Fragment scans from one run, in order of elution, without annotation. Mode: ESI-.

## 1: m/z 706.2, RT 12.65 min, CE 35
strong (>30%): 337.2 362.1 667.3 668.3
medium (5-30%): 211.0 669.3
weak (<5%): 317.3 448.1 670.4

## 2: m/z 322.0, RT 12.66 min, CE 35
strong (>30%): 211.0

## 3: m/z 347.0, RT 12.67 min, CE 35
strong (>30%): 211.0
medium (5-30%): 151.0 193.0

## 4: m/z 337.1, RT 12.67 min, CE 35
strong (>30%): 277.1
weak (<5%): 157.0

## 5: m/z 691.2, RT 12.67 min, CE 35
strong (>30%): 347.1
medium (5-30%): 346.4

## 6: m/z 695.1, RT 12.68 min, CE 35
strong (>30%): 347.1 427.0

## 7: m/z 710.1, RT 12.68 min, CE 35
strong (>30%): 362.1
medium (5-30%): 347.2 427.1 442.2
weak (<5%): 210.9

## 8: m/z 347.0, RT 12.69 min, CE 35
strong (>30%): 211.0
medium (5-30%): 151.0
weak (<5%): 192.9

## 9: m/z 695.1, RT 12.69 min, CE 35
strong (>30%): 347.0 427.1

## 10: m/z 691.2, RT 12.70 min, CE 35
strong (>30%): 347.0

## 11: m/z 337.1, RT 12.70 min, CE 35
strong (>30%): 277.1

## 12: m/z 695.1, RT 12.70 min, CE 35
strong (>30%): 347.1 427.1
medium (5-30%): 348.1

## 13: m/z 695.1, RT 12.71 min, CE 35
strong (>30%): 347.1 427.2
weak (<5%): 329.1

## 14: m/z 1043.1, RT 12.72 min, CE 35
strong (>30%): 695.2
medium (5-30%): 347.1 427.2

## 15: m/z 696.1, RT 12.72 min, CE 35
strong (>30%): 347.1 427.1
medium (5-30%): 348.2
weak (<5%): 428.1

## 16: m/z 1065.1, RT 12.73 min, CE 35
strong (>30%): 449.0 717.1
medium (5-30%): 347.2 427.1 695.1 797.1
weak (<5%): 431.1 529.0

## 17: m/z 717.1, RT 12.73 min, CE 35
strong (>30%): 449.1
medium (5-30%): 347.1
weak (<5%): 313.1 431.1

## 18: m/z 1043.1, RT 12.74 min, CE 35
strong (>30%): 695.0
medium (5-30%): 347.1 427.1

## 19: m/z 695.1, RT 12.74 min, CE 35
strong (>30%): 347.1 427.1
medium (5-30%): 348.2 428.1
weak (<5%): 329.2

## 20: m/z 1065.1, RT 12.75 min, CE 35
strong (>30%): 449.1 717.1
medium (5-30%): 347.1 427.1 695.1 797.1
weak (<5%): 431.1 528.9

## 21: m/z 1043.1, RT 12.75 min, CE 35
strong (>30%): 695.1 696.1
medium (5-30%): 347.1 348.1 427.1 428.1

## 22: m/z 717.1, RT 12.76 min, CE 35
strong (>30%): 449.1
medium (5-30%): 347.1
weak (<5%): 313.0 431.1

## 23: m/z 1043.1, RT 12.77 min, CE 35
strong (>30%): 695.2
medium (5-30%): 347.1 427.2

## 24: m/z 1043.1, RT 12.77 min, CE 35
strong (>30%): 695.0
medium (5-30%): 347.2 427.1 696.1

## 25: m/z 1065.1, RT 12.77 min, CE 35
strong (>30%): 449.1 717.2
medium (5-30%): 347.1 427.1 529.0 695.1 797.0

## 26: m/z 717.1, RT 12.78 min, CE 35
strong (>30%): 449.0
medium (5-30%): 347.2
weak (<5%): 313.1 431.1

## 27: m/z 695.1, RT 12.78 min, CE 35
strong (>30%): 347.1 348.1 349.1 427.1 428.1 429.1
weak (<5%): 329.1 330.2

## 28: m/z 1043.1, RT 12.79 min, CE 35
strong (>30%): 695.0 696.2
medium (5-30%): 347.1 348.0 427.2

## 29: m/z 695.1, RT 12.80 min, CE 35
strong (>30%): 347.1 348.1 349.1 427.1 428.1 429.2
weak (<5%): 330.1

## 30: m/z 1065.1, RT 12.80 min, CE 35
strong (>30%): 449.1 717.0 718.2 797.0
medium (5-30%): 347.1 427.1 450.1 529.1 695.2 798.1
weak (<5%): 431.1 696.2

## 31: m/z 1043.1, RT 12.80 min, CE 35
strong (>30%): 695.0 696.0 697.1
medium (5-30%): 347.0 348.1 427.1
weak (<5%): 777.3 946.6

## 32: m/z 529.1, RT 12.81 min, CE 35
strong (>30%): 385.2 431.0
medium (5-30%): 256.2 346.3 367.1 439.3 441.2 510.7

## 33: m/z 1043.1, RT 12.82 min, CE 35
strong (>30%): 695.2 696.1 697.1
medium (5-30%): 347.2 348.1 349.3 427.3 777.1 1027.0

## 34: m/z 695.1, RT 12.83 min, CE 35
strong (>30%): 347.1 348.1 349.1 427.1 428.1 429.1

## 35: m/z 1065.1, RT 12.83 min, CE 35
strong (>30%): 449.1 717.1 718.2
medium (5-30%): 347.2 427.1 431.0 450.1 529.1 695.0 696.1 797.0 798.1
weak (<5%): 313.0

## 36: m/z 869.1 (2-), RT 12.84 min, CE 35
strong (>30%): 347.2 502.3 601.1 625.1 830.5
medium (5-30%): 816.6

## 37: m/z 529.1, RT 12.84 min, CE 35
strong (>30%): 385.1 431.2 511.2
medium (5-30%): 223.1 225.1 386.3 397.1 430.6

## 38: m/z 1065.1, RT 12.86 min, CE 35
strong (>30%): 449.0 717.1 718.1 797.0
medium (5-30%): 347.2 427.2 431.2 450.1 529.1 695.0 696.1 798.1
weak (<5%): 530.2

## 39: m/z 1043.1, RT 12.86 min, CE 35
strong (>30%): 695.1 696.1
medium (5-30%): 347.1 348.2 427.1 428.1 697.1

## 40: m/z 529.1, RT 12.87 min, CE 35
strong (>30%): 385.2
medium (5-30%): 347.1 393.2 431.0 443.0 511.4
weak (<5%): 223.2 397.2

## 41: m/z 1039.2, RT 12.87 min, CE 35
strong (>30%): 940.9
medium (5-30%): 771.1 805.1

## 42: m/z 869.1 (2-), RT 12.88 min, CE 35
strong (>30%): 403.5 499.1 583.1 601.1 603.0 668.3 695.2 707.5 771.0 851.2 852.8 1104.3 1390.3
medium (5-30%): 347.0 520.6 636.0 688.2 696.3

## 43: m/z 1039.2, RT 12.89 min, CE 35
strong (>30%): 709.0 771.0 940.9
medium (5-30%): 370.2 672.8 691.1 862.6 1020.6 1021.5

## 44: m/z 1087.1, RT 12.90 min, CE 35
strong (>30%): 551.0 819.1
medium (5-30%): 533.1
weak (<5%): 449.1 717.0 739.1

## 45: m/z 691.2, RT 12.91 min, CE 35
strong (>30%): 347.1 424.1
medium (5-30%): 348.1 446.2 466.1 561.1 594.0 645.3
weak (<5%): 384.0 405.0 407.2 408.5 449.2 641.5

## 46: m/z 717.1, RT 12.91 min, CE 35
strong (>30%): 449.0
medium (5-30%): 347.1 450.1
weak (<5%): 431.1

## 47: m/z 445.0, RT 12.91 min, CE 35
strong (>30%): 347.1

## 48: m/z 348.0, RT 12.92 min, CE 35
strong (>30%): 211.0
medium (5-30%): 211.9
weak (<5%): 151.0 193.0

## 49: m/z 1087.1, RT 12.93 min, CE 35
strong (>30%): 551.1 819.1
weak (<5%): 533.0 1068.8

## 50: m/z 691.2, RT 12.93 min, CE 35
strong (>30%): 347.1 348.1

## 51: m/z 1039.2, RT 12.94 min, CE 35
strong (>30%): 770.7 940.9
medium (5-30%): 387.2 712.4 731.2 752.9 941.9 1021.1
weak (<5%): 881.8

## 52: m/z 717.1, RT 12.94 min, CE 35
strong (>30%): 449.1
medium (5-30%): 347.1 450.1
weak (<5%): 313.1

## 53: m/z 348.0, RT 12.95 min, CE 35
strong (>30%): 211.0
medium (5-30%): 151.0 212.0
weak (<5%): 193.0

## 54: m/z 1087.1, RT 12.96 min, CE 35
strong (>30%): 551.1 819.1
medium (5-30%): 431.2 533.1
weak (<5%): 1069.1

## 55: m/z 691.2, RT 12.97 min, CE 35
strong (>30%): 347.1 348.0
medium (5-30%): 344.3 424.3 674.3
weak (<5%): 366.1 446.0 449.2 594.3 675.0

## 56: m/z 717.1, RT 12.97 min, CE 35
strong (>30%): 449.0
medium (5-30%): 347.1 450.1
weak (<5%): 313.1

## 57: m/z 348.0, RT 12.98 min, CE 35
strong (>30%): 210.9
medium (5-30%): 212.0
weak (<5%): 150.9 193.0

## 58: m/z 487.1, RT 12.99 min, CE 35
strong (>30%): 243.1
medium (5-30%): 305.1 375.2
weak (<5%): 211.0

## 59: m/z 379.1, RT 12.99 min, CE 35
strong (>30%): 343.2

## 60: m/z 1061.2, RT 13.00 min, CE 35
strong (>30%): 774.8 793.3 963.0 1042.9
medium (5-30%): 522.8 689.1 694.1 712.2

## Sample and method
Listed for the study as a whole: food metagenome, blank sample
MS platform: LTQ-FT (Thermo Fisher Scientific)
This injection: organism: food metagenome; food: Pork hum
Project: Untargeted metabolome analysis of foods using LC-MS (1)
